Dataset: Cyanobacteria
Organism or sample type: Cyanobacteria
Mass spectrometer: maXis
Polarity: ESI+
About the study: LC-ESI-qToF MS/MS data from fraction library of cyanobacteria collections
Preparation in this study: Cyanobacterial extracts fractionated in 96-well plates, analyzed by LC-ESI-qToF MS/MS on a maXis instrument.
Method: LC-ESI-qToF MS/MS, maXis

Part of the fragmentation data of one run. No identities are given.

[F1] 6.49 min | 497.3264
s (> 40 %): m/z 494.5673, 487.8369, 486.8300, 486.3181, 465.3311, 463.8083, 463.2798, 420.1921, 406.2629, 395.2220, 386.2180, 379.6517, 363.8967, 362.9192, 323.2346, 298.1737, 230.1342, 199.1277, 166.0865
m (10–40 %): m/z 253.0823, 155.0991, 127.1447

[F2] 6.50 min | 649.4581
s (> 40 %): m/z 649.4489
m (10–40 %): m/z 252.1649
w (≤ 10 %): m/z 645.4783, 579.2263, 563.2296, 561.2617, 542.9584, 449.3115, 447.2888, 288.9092, 275.1133, 259.2877, 259.1082, 231.0984, 228.8799, 226.0793, 223.0967, 158.9673, 158.0226

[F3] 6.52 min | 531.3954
s (> 40 %): m/z 529.3635, 529.3026, 497.8085, 497.3209, 490.1835, 464.8680, 447.1565, 435.9715, 427.1485, 403.2363, 363.1637, 334.8740, 311.0535, 277.1045, 107.9655

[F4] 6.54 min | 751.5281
s (> 40 %): m/z 751.5174
w (≤ 10 %): m/z 737.2068, 736.0995, 686.9517, 685.9661, 670.7367, 656.1014, 645.2675, 608.3339, 543.1290, 529.3237, 507.4113, 433.8429, 410.9306, 403.2728, 265.1667, 258.1486, 226.9529, 203.1788, 184.9974, 178.1376, 133.0790

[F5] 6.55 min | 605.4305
s (> 40 %): m/z 605.4248
m (10–40 %): m/z 381.2965, 334.2419
w (≤ 10 %): m/z 602.5511, 602.4623, 602.2963, 588.3836, 585.0958, 565.6755, 525.2973, 471.1721, 452.8591, 418.8682, 417.2527, 391.2535, 335.2497, 335.1622, 333.2383, 305.1256, 270.3154, 239.9934, 191.0723

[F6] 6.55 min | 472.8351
s (> 40 %): m/z 471.2503, 464.8215, 464.3222, 462.3403, 460.2799, 454.1560, 451.1369, 450.3003, 428.8661, 415.9000, 412.2429, 373.2040, 355.1830, 315.1107, 307.1593, 299.9055, 271.2750, 245.0765, 232.0802, 189.1048, 95.0883
m (10–40 %): m/z 313.1635

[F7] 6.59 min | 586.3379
s (> 40 %): m/z 586.3300
m (10–40 %): m/z 208.0897
w (≤ 10 %): m/z 583.2629, 569.3226, 568.3184, 550.3070, 474.0233, 441.2908, 431.7808, 341.3028, 307.1907, 267.2613, 265.1667, 261.1460, 203.0652, 167.1098, 165.1212, 163.1129, 155.0845, 145.1051, 141.0919, 80.0250

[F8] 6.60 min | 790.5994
s (> 40 %): m/z 786.8837, 786.5134, 786.3572, 776.4338, 773.5516, 743.2172, 726.2348, 636.8369, 561.2723, 558.1035, 453.1725, 373.8424, 313.2639, 301.1718, 288.9234, 279.1561, 197.1391, 195.0043, 177.1095, 174.0177, 133.0887, 99.1144

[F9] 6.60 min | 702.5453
s (> 40 %): m/z 702.5385, 430.9138
m (10–40 %): m/z 699.4343, 699.3405, 698.4684, 693.9121, 646.0967, 569.1315, 476.8007, 434.8383, 371.1459, 353.0668, 344.0710, 340.0881, 245.1544, 237.1100, 226.9519, 209.0763, 190.0886, 178.1163, 137.1342, 137.0992

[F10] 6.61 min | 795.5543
s (> 40 %): m/z 795.5428
w (≤ 10 %): m/z 791.5944, 764.3967, 733.9897, 731.4468, 727.4476, 679.3983, 656.9785, 634.2981, 497.1478, 477.2528, 451.3271, 442.1735, 408.1234, 368.8872, 354.1897, 297.1785, 273.2421, 269.1648, 244.9893, 213.0666, 146.1651

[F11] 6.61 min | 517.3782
s (> 40 %): m/z 517.3716
m (10–40 %): m/z 428.2686, 321.1454, 232.1288, 177.1111
w (≤ 10 %): m/z 515.4017, 514.3931, 451.8051, 449.1607, 445.1373, 435.8849, 431.2186, 417.2343, 385.7849, 385.1753, 381.1120, 303.1057, 262.9159, 236.8833, 133.0838

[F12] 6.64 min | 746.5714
s (> 40 %): m/z 746.5646
m (10–40 %): m/z 743.5024, 730.5374, 683.8983, 683.7526, 632.8354, 575.2397, 570.3763, 563.8735, 523.0964, 522.1455, 495.8352, 424.2582, 411.8834, 398.9838, 380.2811, 377.1516, 369.3232, 315.1052, 272.2626, 210.0242, 123.1221

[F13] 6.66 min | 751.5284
s (> 40 %): m/z 751.5174
w (≤ 10 %): m/z 747.5717, 727.0024, 698.0447, 679.4556, 670.2835, 649.7041, 613.9677, 535.3063, 524.4813, 455.1195, 451.1244, 389.1268, 387.1388, 385.1677, 315.1128, 281.1550, 261.0990, 226.9500, 221.1396, 197.0693, 177.1165

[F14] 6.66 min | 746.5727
s (> 40 %): m/z 746.5632
m (10–40 %): m/z 744.4488, 743.1960, 729.5322, 680.3586, 575.3353, 567.7842, 565.2734, 543.1268, 517.7435, 511.3824, 472.3741, 441.3120, 406.9584, 387.1231, 385.2692, 356.8167, 319.0518, 291.2727, 278.0633, 181.1895, 133.0859

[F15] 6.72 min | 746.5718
s (> 40 %): m/z 746.5607, 743.4821
m (10–40 %): m/z 735.8986, 729.5418, 684.7302, 676.2985, 633.3201, 624.4311, 567.0056, 554.4366, 549.3542, 541.8232, 501.9111, 491.0420, 472.1180, 467.8637, 226.9511, 209.9460, 201.9576, 168.1010, 164.0792, 129.9882

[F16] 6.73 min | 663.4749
s (> 40 %): m/z 663.4664
w (≤ 10 %): m/z 661.5137, 661.4600, 661.3723, 661.3105, 661.2347, 660.5033, 659.5136, 653.5090, 628.7713, 621.7244, 610.5104, 524.8275, 514.3208, 473.9801, 365.0935, 278.2081, 277.8408, 268.9591, 230.9446, 226.9545, 177.1164

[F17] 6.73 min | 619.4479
s (> 40 %): m/z 616.4990, 615.4939, 613.9773, 520.3369, 507.8103, 505.7851, 477.2615, 468.9542, 456.2409, 439.5032, 436.2505, 420.4828, 414.7845, 378.7534, 329.2024, 324.8295, 311.2505, 310.0227, 293.2187, 291.2284, 226.9455, 158.9701

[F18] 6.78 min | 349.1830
s (> 40 %): m/z 349.1786
m (10–40 %): m/z 333.3011
w (≤ 10 %): m/z 347.2313, 347.1959, 347.1598, 311.1415, 309.2452, 302.2261, 298.6797, 284.7605, 261.1535, 220.1609, 211.9963, 174.0283, 160.1387, 151.0947, 134.9637, 109.1007

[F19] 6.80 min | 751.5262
s (> 40 %): m/z 751.5175
w (≤ 10 %): m/z 748.5571, 710.8120, 691.4348, 690.9064, 677.2369, 667.0925, 664.4426, 655.7804, 636.8975, 518.8354, 507.1380, 478.8065, 442.3076, 430.9088, 356.0201, 333.9501, 307.7318, 293.2870, 168.0394, 134.0958, 133.0884

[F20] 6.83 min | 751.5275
s (> 40 %): m/z 751.5187
w (≤ 10 %): m/z 749.5955, 749.2643, 748.5785, 747.5893, 683.2113, 635.2458, 560.9093, 528.7239, 522.9825, 501.5552, 478.0009, 446.2171, 441.7801, 421.0870, 313.2903, 277.9669, 222.1291, 221.2460, 197.0888, 145.0483, 137.0573

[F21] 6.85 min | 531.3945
s (> 40 %): m/z 531.3867
w (≤ 10 %): m/z 501.9342, 489.2230, 485.3568, 472.2572, 470.9951, 446.8522, 429.9095, 357.1926, 355.1342, 316.2246, 291.8707, 269.1126, 265.9713, 243.9323, 226.9425, 222.1084, 188.1017, 175.1459, 157.0862, 152.1099, 126.1349

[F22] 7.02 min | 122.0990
s (> 40 %): m/z 122.0972
m (10–40 %): m/z 108.0761, 107.0725, 106.0643
w (≤ 10 %): m/z 120.0127, 107.0255, 103.9594, 92.0500, 92.0466

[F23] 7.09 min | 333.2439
s (> 40 %): m/z 333.2390
m (10–40 %): m/z 331.2020
w (≤ 10 %): m/z 319.2327, 293.2049, 290.9464, 277.1742, 265.9687, 258.2799, 215.0582, 174.8957, 173.8916, 152.0950, 151.0952, 131.0479

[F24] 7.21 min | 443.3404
s (> 40 %): m/z 443.3340
m (10–40 %): m/z 441.7637, 441.2648
w (≤ 10 %): m/z 422.2386, 415.2134, 395.9157, 376.3124, 375.8686, 375.0009, 339.2328, 321.2446, 315.1595, 303.1396, 274.1766, 254.1378, 226.9436, 192.9472, 183.0584, 178.1239, 174.0279, 173.0735, 141.1625

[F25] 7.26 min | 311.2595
s (> 40 %): m/z 311.2564
m (10–40 %): m/z 309.1240
w (≤ 10 %): m/z 306.2984, 305.7101, 295.2980, 295.2090, 270.9113, 269.0342, 258.8622, 248.9742, 244.9115, 242.0977, 241.1943, 232.9088, 183.0589, 175.0380, 165.1008, 158.9626, 147.1158, 132.9895

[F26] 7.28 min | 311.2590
s (> 40 %): m/z 311.2570
m (10–40 %): m/z 309.1393, 277.2188
w (≤ 10 %): m/z 309.2084, 293.2117, 291.2214, 281.0679, 271.9144, 260.2086, 251.9473, 231.2137, 226.9963, 224.1864, 222.9573, 220.1371, 213.9389, 176.0583, 147.1218, 145.1010, 127.1113, 109.0674, 107.9768

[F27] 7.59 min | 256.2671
s (> 40 %): m/z 254.1127, 239.1460, 226.1125, 215.1428, 213.9182, 207.1782, 204.8643, 203.1190, 190.1708, 173.1130, 151.1490, 137.1294, 135.1208, 130.1313, 109.1027, 102.0887

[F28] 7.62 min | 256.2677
s (> 40 %): m/z 256.2642
w (≤ 10 %): m/z 249.1560, 241.1569, 240.2706, 232.9236, 231.9072, 218.9280, 211.0636, 195.9112, 195.1403, 189.1621, 182.9132, 173.1837, 158.1479, 141.0515, 133.0995, 125.1353, 101.1177, 95.0863

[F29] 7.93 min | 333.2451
s (> 40 %): m/z 333.2410
m (10–40 %): m/z 331.2216, 291.6838
w (≤ 10 %): m/z 331.1554, 331.0973, 331.0685, 284.8916, 264.9626, 263.9302, 249.9455, 239.2355, 219.8746, 189.8555, 161.9754, 129.9862

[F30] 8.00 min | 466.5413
s (> 40 %): m/z 466.5344
m (10–40 %): m/z 463.2755, 327.9311
w (≤ 10 %): m/z 464.3036, 463.7813, 443.1991, 422.8775, 410.2125, 382.1654, 375.1209, 351.3112, 341.7527, 335.8692, 333.2300, 327.2191, 304.9621, 272.9426, 242.9436, 158.9675, 157.0811, 147.0856, 129.9860

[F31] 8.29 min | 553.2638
s (> 40 %): m/z 551.3535, 262.2509, 226.9585
m (10–40 %): m/z 551.1045, 518.3084, 455.2117, 445.9891, 440.8384, 420.1880, 419.1794, 359.2787, 347.9056, 346.9374, 329.8340, 294.9314, 280.2606, 271.1269, 269.2034, 177.1054, 175.1508, 156.0747, 148.0016

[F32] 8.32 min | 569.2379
s (> 40 %): m/z 569.2300
m (10–40 %): m/z 362.9239, 226.9514
w (≤ 10 %): m/z 550.7818, 540.5075, 535.3192, 528.8276, 510.9621, 509.2091, 431.9119, 430.9115, 430.8454, 425.2249, 417.2921, 415.1806, 347.6938, 343.0740, 297.0610, 294.9585, 195.1122, 189.0878, 140.8670

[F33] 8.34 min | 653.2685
s (> 40 %): m/z 653.2623
m (10–40 %): m/z 650.4161, 579.2390, 553.2405, 552.2355, 535.2338, 507.2015
w (≤ 10 %): m/z 651.4535, 640.9559, 607.2140, 582.7717, 565.2296, 535.3888, 520.0364, 509.4118, 508.2506, 508.2062, 474.2317, 362.9436, 310.0537, 243.9370, 226.9553

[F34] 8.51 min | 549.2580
s (> 40 %): m/z 528.0049, 521.2570, 520.2028, 489.2310, 487.1919, 477.2317, 443.1652, 292.2342, 277.1011, 173.0736, 135.1046
m (10–40 %): m/z 478.2352, 465.2113, 462.2626, 460.2237, 449.2479, 448.3463, 389.8290, 276.1610, 265.9772, 265.1274, 197.1136

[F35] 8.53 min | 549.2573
s (> 40 %): m/z 549.2494
m (10–40 %): m/z 547.3742, 532.5141, 521.2518, 262.2589
w (≤ 10 %): m/z 536.2500, 522.2620, 493.2226, 488.1877, 485.8204, 485.5090, 481.2554, 475.2270, 448.2293, 438.2375, 436.2290, 414.8808, 405.0923, 331.1654, 263.2380, 253.0474, 144.0334

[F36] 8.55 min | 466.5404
s (> 40 %): m/z 466.5349
m (10–40 %): m/z 463.7925
w (≤ 10 %): m/z 464.7907, 464.2961, 463.2803, 445.2710, 436.1377, 422.8362, 416.6708, 393.2434, 374.9009, 355.9142, 316.0790, 307.1519, 298.0708, 233.7870, 226.9571, 214.2590, 205.1976, 200.9491, 112.9781

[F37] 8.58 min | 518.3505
s (> 40 %): m/z 516.4006, 516.3434, 515.5446, 515.3932, 515.2991, 515.2670, 508.8378, 503.3039, 498.4977, 485.7820, 481.7958, 473.8327, 406.8738, 396.2316, 391.1865, 378.9044, 292.8746, 226.9590, 221.1335, 189.1075, 188.1071, 158.9626

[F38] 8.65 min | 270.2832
s (> 40 %): m/z 270.2792
w (≤ 10 %): m/z 268.0584, 251.1956, 223.2097, 193.1242, 184.8752, 143.0868, 137.0151

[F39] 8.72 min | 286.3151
s (> 40 %): m/z 286.3127
m (10–40 %): m/z 284.2902
w (≤ 10 %): m/z 284.1166, 283.0441, 280.9786, 269.3050, 268.3138, 261.9684, 240.9815, 220.9387, 218.1490, 196.9746, 192.2326, 153.1305, 145.1205, 128.1481, 127.0465, 119.9977, 109.0967

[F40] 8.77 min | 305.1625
s (> 40 %): m/z 303.1420, 303.1253, 303.1143, 270.0367, 265.1596, 265.0786, 263.9133, 261.8932, 249.1368, 247.1366, 216.9005, 183.0799, 168.0467, 159.1103

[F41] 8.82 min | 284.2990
s (> 40 %): m/z 284.2950
w (≤ 10 %): m/z 282.2721, 259.2209, 239.9872, 224.1597, 219.9749, 216.9127, 216.0576, 205.1979, 193.1135, 192.8701, 191.1107, 185.0406, 158.1581, 156.1372, 148.0067, 121.1031, 103.0765

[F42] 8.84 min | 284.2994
s (> 40 %): m/z 282.2742, 275.0316, 265.2479, 262.0743, 247.2468, 240.9317, 227.9301, 217.8783, 216.9333, 214.2186, 200.1941, 172.9195, 172.1666, 105.0724, 102.0908, 93.0788

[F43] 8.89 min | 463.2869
s (> 40 %): m/z 461.3337, 443.3488, 435.9042, 425.1673, 415.9108, 393.2033, 280.1737, 274.2455, 244.8639, 235.0909, 224.8777, 171.0214, 161.7976

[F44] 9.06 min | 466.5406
s (> 40 %): m/z 463.2796
m (10–40 %): m/z 464.5422, 464.3176, 463.1834, 427.2886, 397.2321, 389.6722, 385.1047, 334.1935, 329.1697, 327.9251, 310.8325, 302.2086, 283.1755, 270.3148, 265.1827, 262.9189, 242.2823, 226.9453, 214.2592, 201.0734, 189.1183

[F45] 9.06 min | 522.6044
s (> 40 %): m/z 522.5991
w (≤ 10 %): m/z 520.5825, 520.5054, 520.2729, 503.3393, 503.3036, 485.2862, 456.8317, 428.1942, 421.2296, 398.1490, 383.1426, 270.3115, 264.2659, 261.1309, 237.2416, 234.8596, 226.9423, 222.0726, 173.0869, 127.0372, 120.0802

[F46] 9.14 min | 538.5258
s (> 40 %): m/z 520.5053, 264.2667
m (10–40 %): m/z 536.5731, 522.5146, 521.5104, 467.7731, 282.2755, 265.2724, 256.2661, 252.2682, 236.2362, 129.9882
w (≤ 10 %): m/z 535.1469, 534.4774, 502.4963, 458.9457, 453.7820, 318.8733, 283.2775, 268.0031, 265.9638, 184.8856

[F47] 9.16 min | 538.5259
s (> 40 %): m/z 520.5110, 264.2678
m (10–40 %): m/z 522.5156, 521.5134, 502.4871, 491.5001, 265.9606, 265.2717, 252.2677, 236.2396, 173.0820
w (≤ 10 %): m/z 536.8215, 510.2831, 489.2216, 481.2469, 453.7985, 347.8980, 326.9521, 266.2737, 250.2532, 248.2548, 182.1896

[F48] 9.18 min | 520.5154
s (> 40 %): m/z 520.5117, 518.8476, 518.3354, 517.2112, 504.3034, 497.0977, 451.2270, 402.6924, 388.8444, 385.1900, 381.3054, 339.1741, 317.9072, 284.2898, 270.3150, 264.2669, 257.2629, 216.1478, 194.7649, 158.0251, 144.0716, 128.9532

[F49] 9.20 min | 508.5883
s (> 40 %): m/z 490.5572, 481.3133, 471.9367, 465.0399, 464.5250, 451.4240, 443.7995, 438.2329, 425.1847, 381.3060, 374.8780, 359.1358, 323.0990, 256.3002, 253.0636, 226.9470, 200.0953, 158.9650, 134.0219

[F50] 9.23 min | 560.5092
s (> 40 %): m/z 556.1254, 525.3105, 362.7582, 288.9270, 245.9058, 220.9392, 174.0780
m (10–40 %): m/z 551.0493, 523.3054, 508.7612, 493.1969, 482.9347, 424.8950, 369.2272, 328.1522, 236.2341, 226.9560, 219.1107, 205.1009, 191.0886, 178.0897, 155.0126

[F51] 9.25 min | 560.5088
s (> 40 %): m/z 560.5017
w (≤ 10 %): m/z 558.7754, 558.4226, 558.3568, 558.3239, 548.4731, 529.8314, 529.7581, 527.3010, 515.3001, 491.1877, 482.0557, 473.3038, 424.8908, 407.2227, 402.1779, 362.9249, 352.9057, 321.1878, 220.9469, 187.1446, 184.8905

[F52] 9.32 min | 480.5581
s (> 40 %): m/z 478.7497, 478.5205, 477.3877, 474.3008, 449.4391, 441.7593, 441.2974, 441.2574, 417.2649, 411.2333, 368.9063, 365.2039, 362.9193, 314.2458, 305.8040, 276.1482, 257.1519, 256.3055, 227.9540, 223.8648, 209.1598, 175.9634

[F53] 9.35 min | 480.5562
s (> 40 %): m/z 480.5505
w (≤ 10 %): m/z 478.5378, 478.3381, 478.2852, 477.3984, 477.2685, 465.5337, 436.9863, 433.8094, 411.2370, 411.1966, 395.9242, 336.1793, 301.9112, 299.1785, 298.9238, 282.7354, 256.2588, 255.1576, 229.0670, 163.8729, 141.1249

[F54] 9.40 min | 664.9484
s (> 40 %): m/z 664.9388
m (10–40 %): m/z 663.4254, 662.9509, 662.4652, 661.9588, 530.8535, 388.8631, 365.1121, 226.9499
w (≤ 10 %): m/z 632.5942, 600.3531, 553.3220, 525.2784, 430.9140, 415.2706, 401.2325, 375.9384, 357.2674, 347.2863, 279.1990, 158.9649, 129.9905

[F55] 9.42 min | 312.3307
s (> 40 %): m/z 312.3260
w (≤ 10 %): m/z 310.3111, 310.1453, 306.2390, 270.2760, 262.8512, 213.8603, 196.1343, 187.0032, 184.8921, 167.1066, 126.0901, 77.9168

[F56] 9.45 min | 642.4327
s (> 40 %): m/z 642.4266, 639.4097
m (10–40 %): m/z 640.4276, 640.4109, 226.9505
w (≤ 10 %): m/z 640.8364, 606.9064, 588.2390, 531.2442, 510.8604, 508.2456, 460.2971, 450.8201, 404.9132, 371.1653, 369.2391, 331.1663, 288.9235, 243.9438, 233.9153, 158.9652, 144.0753

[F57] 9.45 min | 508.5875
s (> 40 %): m/z 508.5804
w (≤ 10 %): m/z 506.5152, 506.3324, 505.3495, 503.3622, 503.2104, 482.2662, 473.7766, 471.1291, 460.1648, 443.2959, 440.8730, 437.9109, 357.2228, 308.8815, 302.1951, 288.2169, 266.1757, 256.2591, 247.2969, 156.0726

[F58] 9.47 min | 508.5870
s (> 40 %): m/z 508.5800
w (≤ 10 %): m/z 506.5665, 506.5059, 505.2972, 492.5565, 471.1115, 467.8427, 460.3011, 438.2356, 438.1898, 434.2906, 418.0701, 401.7713, 371.3759, 327.2084, 325.8095, 251.1236, 226.9514, 205.9598, 172.1090, 95.0825

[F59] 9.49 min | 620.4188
s (> 40 %): m/z 620.4104
m (10–40 %): m/z 618.4378
w (≤ 10 %): m/z 617.9357, 617.4239, 615.0778, 610.4144, 609.9288, 609.4341, 609.3801, 588.3307, 533.3289, 497.3787, 493.2461, 484.8449, 483.2764, 451.2216, 436.3921, 421.2587, 363.9385, 294.2251, 205.1096, 177.1058

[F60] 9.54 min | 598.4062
s (> 40 %): m/z 595.9213, 595.3811
m (10–40 %): m/z 596.5867, 596.3837, 587.9113, 587.4037, 566.8568, 563.8628, 557.4631, 532.8956, 511.1741, 452.7480, 362.9241, 254.1410, 234.2527, 232.1374, 229.0637, 211.2427, 209.1162, 188.0986, 178.1133, 177.1213

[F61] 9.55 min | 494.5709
s (> 40 %): m/z 494.5658
m (10–40 %): m/z 492.3011, 463.2856, 226.9509
w (≤ 10 %): m/z 492.8074, 492.5546, 492.1917, 491.2838, 488.8258, 429.1703, 399.7784, 362.9375, 324.3520, 318.1629, 288.9290, 267.1436, 242.2768, 95.0804

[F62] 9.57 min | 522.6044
s (> 40 %): m/z 520.5767, 520.5049, 519.7994, 519.3437, 503.3061, 502.5028, 485.7847, 485.3066, 465.5151, 459.2881, 453.3315, 442.4229, 424.9127, 421.1630, 414.7019, 320.8635, 300.9324, 270.3229, 197.9692, 129.9879
m (10–40 %): m/z 500.3150, 337.8429

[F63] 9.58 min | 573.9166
s (> 40 %): m/z 565.3898
m (10–40 %): m/z 570.3390, 566.8905, 565.7443, 552.1882, 542.8278, 539.3509, 538.3484, 506.9566, 466.2798, 448.0587, 446.7958, 440.2696, 418.9725, 368.8781, 308.8872, 261.1365, 256.1561, 222.8318, 220.9404, 162.8930, 111.1198
